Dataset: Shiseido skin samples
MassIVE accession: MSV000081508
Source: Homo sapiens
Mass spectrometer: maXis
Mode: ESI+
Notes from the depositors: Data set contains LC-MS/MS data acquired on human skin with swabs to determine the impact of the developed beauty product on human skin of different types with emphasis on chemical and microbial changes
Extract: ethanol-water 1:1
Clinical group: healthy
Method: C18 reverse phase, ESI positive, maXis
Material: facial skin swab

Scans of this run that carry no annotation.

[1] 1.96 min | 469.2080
m/e|abundance
127.0575|96
194.0803|61
225.1100|69
272.8837|67
313.2717|69
316.8371|91
333.8174|96
395.1731|100
402.8956|98
409.3605|63

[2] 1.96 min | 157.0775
m/e|abundance
120.9773|100
125.0008|100
138.9892|99

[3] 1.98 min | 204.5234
m/e|abundance
132.0442|28
139.0421|19
160.9886|24
175.0063|44
176.9854|21
185.0133|64
187.0085|16
193.0217|100
193.0673|17
197.0186|17

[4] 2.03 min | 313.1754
m/e|abundance
84.0756|37
89.0643|36
101.0587|85
105.0519|31
133.0842|100
141.1606|41
145.0850|73
149.0598|52
151.1336|29
205.0396|27

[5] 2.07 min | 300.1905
m/e|abundance
89.0593|11
107.0732|2
133.0855|13
177.1079|6
178.1140|5
283.1751|100
284.1775|13
285.1825|2

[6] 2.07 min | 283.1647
m/e|abundance
89.0594|76
90.0592|9
133.0863|100
133.1084|17
134.0898|31
137.0679|13
149.0911|11
151.1033|11
177.1098|55
263.9008|14

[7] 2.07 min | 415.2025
m/e|abundance
133.0879|22
153.0584|32
171.0654|41
185.0802|23
195.1230|16
197.0775|19
215.0911|100
229.1059|20
259.1183|76
383.1895|76

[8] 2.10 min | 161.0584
m/e|abundance
113.9608|9
117.0339|9
125.9847|13
126.0441|9
139.0506|30
141.9571|7
142.9424|7
143.9943|10
150.9636|8
161.0620|100

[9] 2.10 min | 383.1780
m/e|abundance
97.0400|30
125.0587|71
133.0851|48
134.0849|31
151.0924|27
153.0520|57
171.0686|43
215.0925|100
230.1139|31
259.1216|95

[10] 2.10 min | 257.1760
m/e|abundance
157.0477|100
158.1192|100
196.9085|53
212.9836|97
216.9440|76
221.9978|23
235.0380|59
235.1025|88
238.9588|100
239.1774|94

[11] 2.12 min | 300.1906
m/e|abundance
89.0601|4
133.0852|11
177.1130|6
283.1753|100
284.1787|18

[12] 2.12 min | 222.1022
m/e|abundance
98.9753|65
102.0892|75
123.1158|100
124.9547|15
174.9827|62
179.0245|89
184.9684|75
202.0451|95
211.2028|36
219.0119|70

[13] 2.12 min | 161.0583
m/e|abundance
117.0378|12
125.0593|27
126.0407|47
126.0883|3
138.9931|19
139.0504|100
143.9943|24
144.0123|33

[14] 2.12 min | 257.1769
m/e|abundance
124.0875|59
139.0730|62
158.1162|100
158.1465|12
174.0697|48
175.9714|36
196.9260|26
197.1140|44
223.0516|50
236.0037|29

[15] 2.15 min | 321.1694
m/e|abundance
101.0581|19
130.1572|18
136.0760|53
137.0797|21
189.0734|16
269.0786|21
273.0714|16
297.0609|16
303.1645|17
319.1359|100

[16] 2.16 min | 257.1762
m/e|abundance
117.0370|54
123.0794|36
158.1160|100
163.1368|13
170.0511|56
180.9199|42
193.1205|48
195.0608|60
211.0592|16
228.1445|18

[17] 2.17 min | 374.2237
m/e|abundance
129.0580|10
152.9825|10
195.1210|16
207.1187|9
263.1033|10
295.1057|12
318.8619|9
339.2149|12
357.2109|100
359.2144|9

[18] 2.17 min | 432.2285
m/e|abundance
157.1364|37
215.0919|43
246.1445|33
259.1169|81
347.1747|27
375.1881|39
383.1942|100
384.1911|32
407.8038|25
415.2152|28

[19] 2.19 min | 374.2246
m/e|abundance
101.0601|12
102.0606|7
133.0856|30
239.1437|10
251.1469|9
272.0230|8
317.9363|7
330.6691|9
357.2119|100
358.2133|26

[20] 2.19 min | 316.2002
m/e|abundance
102.0892|100
102.1112|19
107.0699|35
123.1166|28
142.9991|17
150.0669|18
167.0695|19
170.0533|19
257.1073|22
266.9539|21

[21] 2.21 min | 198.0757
m/e|abundance
126.0472|28
142.9564|14
145.0471|39
160.9612|13
163.0909|23
174.9697|28
176.0695|100
176.9825|21
177.0693|45
193.0347|22

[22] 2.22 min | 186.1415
m/e|abundance
95.0842|100
96.0903|23
123.0378|15
123.0773|76
138.9906|18
162.0061|18
164.0207|18
169.1184|19
174.9827|13
178.0609|14

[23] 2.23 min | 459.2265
m/e|abundance
133.0867|24
141.0541|22
153.0538|19
171.0647|14
185.0780|27
215.0912|68
259.1175|100
260.1198|14
303.1458|31
427.2174|51

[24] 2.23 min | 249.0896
m/e|abundance
117.0380|41
126.0413|60
181.0372|21
189.0448|29
207.0515|85
211.0716|22
225.0666|31
227.0842|66
233.0812|100
233.1104|23

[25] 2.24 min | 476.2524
m/e|abundance
171.0631|27
185.0779|25
195.1216|24
215.0905|35
249.0962|23
259.1206|39
273.1318|28
303.1476|39
427.2156|100
428.2195|25

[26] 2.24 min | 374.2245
m/e|abundance
133.0879|5
145.0873|11
160.9904|4
161.0539|4
209.1508|4
249.1021|3
295.1594|4
349.0724|4
357.2100|100
358.2186|11

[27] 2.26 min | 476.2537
m/e|abundance
133.0856|19
153.0531|16
195.1212|24
215.0900|32
229.1060|16
249.0981|43
259.1162|62
303.1417|53
427.2169|100
428.2158|14

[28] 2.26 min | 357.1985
m/e|abundance
89.0561|67
116.1078|36
133.0879|100
145.0869|77
163.0939|55
189.1061|45
195.1226|37
251.1510|68
305.0530|48
329.8822|37

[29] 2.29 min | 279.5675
m/e|abundance
170.0562|22
185.0777|27
196.0451|14
204.0457|17
219.0171|19
223.0542|16
249.0997|40
259.0658|35
268.0710|100
277.0750|27

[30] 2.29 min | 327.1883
m/e|abundance
89.0582|28
98.9724|5
133.0851|100
177.1120|41
178.1164|9
195.1211|13
221.1401|7
239.1484|10
268.0644|7
277.0797|12
